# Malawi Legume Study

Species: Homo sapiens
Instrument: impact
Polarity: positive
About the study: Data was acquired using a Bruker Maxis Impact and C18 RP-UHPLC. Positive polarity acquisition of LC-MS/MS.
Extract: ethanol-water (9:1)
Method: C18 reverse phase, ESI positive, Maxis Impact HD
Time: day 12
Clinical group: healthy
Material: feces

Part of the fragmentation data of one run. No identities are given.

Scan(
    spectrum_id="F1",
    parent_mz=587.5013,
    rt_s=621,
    MZ=[123.050, 123.118, 133.086, 145.003, 165.116, 283.291, 329.141, 337.905, 399.040, 409.961, 434.975, 440.937, 449.345, 523.326, 540.186, 541.506, 544.350, 584.383, 584.482, 585.361, 585.491, 587.497],
    ab=[221, 152, 221, 164, 171, 209, 164, 215, 177, 152, 164, 196, 164, 171, 234, 158, 152, 323, 304, 392, 158, 999]
)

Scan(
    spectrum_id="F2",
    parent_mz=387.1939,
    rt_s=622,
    MZ=[140.084, 164.082, 174.002, 179.096, 181.045, 183.057, 190.023, 215.027, 233.028, 234.018, 255.070, 255.097, 255.117, 291.162, 341.200, 342.188, 352.217, 385.149, 385.178, 385.226, 385.262, 385.294],
    ab=[223, 206, 223, 223, 165, 198, 140, 198, 264, 165, 264, 157, 165, 165, 264, 157, 173, 231, 182, 487, 999, 602]
)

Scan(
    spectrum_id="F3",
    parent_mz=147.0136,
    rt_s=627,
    MZ=[121.963, 123.964, 133.960],
    ab=[53, 999, 89]
)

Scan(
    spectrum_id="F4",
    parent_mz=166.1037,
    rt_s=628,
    MZ=[84.045, 124.087, 125.071, 148.088, 149.073],
    ab=[96, 999, 163, 91, 79]
)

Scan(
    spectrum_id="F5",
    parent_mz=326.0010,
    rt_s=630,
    MZ=[90.977, 104.006, 105.003, 148.014, 158.963, 174.014, 180.068, 181.084, 185.091, 190.903, 190.973, 208.910, 213.952, 240.976, 254.143, 257.064, 261.061, 261.179, 268.160, 280.950, 284.160, 284.320],
    ab=[999, 78, 68, 107, 312, 81, 62, 65, 86, 68, 65, 65, 68, 104, 62, 94, 65, 62, 73, 68, 70, 62]
)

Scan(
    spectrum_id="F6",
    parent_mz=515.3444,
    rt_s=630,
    MZ=[90.974, 100.113, 130.096, 162.012, 168.046, 176.036, 188.992, 205.049, 226.952, 233.276, 237.012, 255.121, 281.001, 310.051, 312.032, 323.193, 373.223, 415.376, 469.310, 512.298, 513.309, 513.411],
    ab=[787, 851, 638, 744, 574, 638, 553, 617, 999, 787, 638, 574, 744, 723, 744, 638, 851, 765, 659, 829, 574, 893]
)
